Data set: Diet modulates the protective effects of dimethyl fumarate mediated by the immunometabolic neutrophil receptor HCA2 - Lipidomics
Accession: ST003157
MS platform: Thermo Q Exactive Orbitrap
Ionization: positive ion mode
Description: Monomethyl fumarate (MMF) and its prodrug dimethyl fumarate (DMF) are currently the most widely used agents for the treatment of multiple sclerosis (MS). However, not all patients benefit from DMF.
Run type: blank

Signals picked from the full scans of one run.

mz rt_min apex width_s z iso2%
415.125 3.91 2.9e4 9 - -
1286.853 3.91 2.7e4 18 1 43
512.414 3.91 2.4e4 40 - -
519.137 3.91 1.9e4 8 - -
424.362 3.91 1.9e4 49 - -
482.404 3.91 1.8e4 51 - -
298.345 3.91 1.8e4 31 - -
2017.530 3.91 1.8e4 27 - -
341.107 3.91 1.8e4 35 - -
293.282 3.91 1.7e4 32 - -
546.399 3.91 1.7e4 66 - -
335.292 3.91 1.7e4 28 - -
1323.863 3.91 1.7e4 16 2 -
299.060 3.91 1.6e4 15 - -
1360.869 3.91 1.6e4 32 1 -
2315.598 3.91 1.6e4 33 - -
2240.584 3.91 1.5e4 25 1 -
1212.835 3.91 1.4e4 22 2 -
721.576 3.91 1.3e4 48 - -
857.754 3.91 1.1e4 53 - -
279.267 3.91 1.1e4 34 - -
700.625 3.91 9.8e3 11 - -
815.705 3.91 9.4e3 11 - -
281.246 3.91 9.1e3 42 - -
409.270 3.91 8.9e3 17 - -
678.476 3.91 8.7e3 36 - -
537.147 3.91 8.7e3 7 - -
848.627 3.91 8.3e3 15 - -
482.855 3.91 7.7e3 16 - -
790.586 3.91 7.5e3 45 - -
1294.357 3.93 1.2e4 12 - -
332.924 3.93 8.6e3 16 - -
403.304 3.93 7.7e3 45 - -
425.213 3.95 1.9e4 36 - -
2095.548 3.95 1.7e4 24 - -
426.289 3.95 1.4e4 35 - -
1947.505 3.95 1.3e4 13 - -
522.202 3.95 1.2e4 24 - -
722.502 3.95 1.1e4 54 - -
1435.389 3.95 1.1e4 18 2 -
2391.613 3.95 1.1e4 33 - -
375.286 3.95 1.0e4 67 - -
347.254 3.95 1.0e4 19 - -
804.601 3.95 9.8e3 8 - -
1251.344 3.95 9.8e3 16 - -
2171.559 3.95 9.7e3 14 - -
1214.333 3.95 9.2e3 17 - -
464.356 3.95 9.1e3 29 - -
843.738 3.95 8.1e3 13 - -
382.263 3.97 4.1e4 45 1 -
297.239 3.97 3.7e4 52 - -
705.580 3.97 3.5e4 44 - -
2018.528 3.97 2.3e4 17 - -
251.046 3.97 2.3e4 49 - -
556.440 3.97 2.2e4 37 1 -
1398.380 3.97 2.0e4 12 1 -
2316.597 3.97 1.8e4 31 1 58
1144.363 3.97 1.7e4 17 - -
2242.584 3.97 1.7e4 31 - -
2091.544 3.97 1.5e4 22 1 -
2244.572 3.97 1.2e4 12 - -
349.308 3.97 1.2e4 48 - -
853.800 3.97 8.5e3 17 - -
385.152 3.97 7.4e3 23 - -
337.234 3.99 2.4e4 44 - -
270.278 3.99 1.9e4 78 - -
997.327 3.99 1.7e4 95 - -
716.549 3.99 1.6e4 13 - -
1212.334 3.99 1.1e4 15 - -
2464.634 3.99 1.0e4 14 1 -
307.223 3.99 8.4e3 23 - -
824.767 4.02 1.6e4 33 1 -
614.481 4.02 1.3e4 47 - -
389.301 4.02 1.1e4 37 - -
361.270 4.02 1.0e4 119 - -
760.575 4.02 9.7e3 36 - -
784.575 4.02 8.8e3 13 - -
256.086 4.02 8.6e3 75 - -
2167.566 4.04 2.1e4 28 - -
672.524 4.04 2.0e4 21 - -
2314.596 4.04 1.9e4 18 - -
1142.364 4.04 1.5e4 33 - -
1071.345 4.04 1.4e4 75 - -
1286.353 4.04 1.3e4 25 - -
1397.881 4.04 1.1e4 39 1 -
1870.489 4.04 9.9e3 13 - -
1251.841 4.04 9.6e3 11 - -
1256.850 4.04 8.8e3 29 - -
852.799 4.06 1.4e4 68 - -
2096.542 4.06 1.3e4 25 - -
923.308 4.06 1.2e4 97 - -
880.830 4.06 1.1e4 76 - -
318.909 4.06 1.1e4 161 - -
551.501 4.06 8.3e3 54 - -
301.903 4.06 7.6e3 23 - -
702.534 4.06 7.5e3 43 - -
628.496 4.08 2.2e4 24 - -
546.843 4.08 2.0e4 90 - -
483.367 4.08 1.2e4 95 - -
409.270 4.08 8.4e3 16 - -
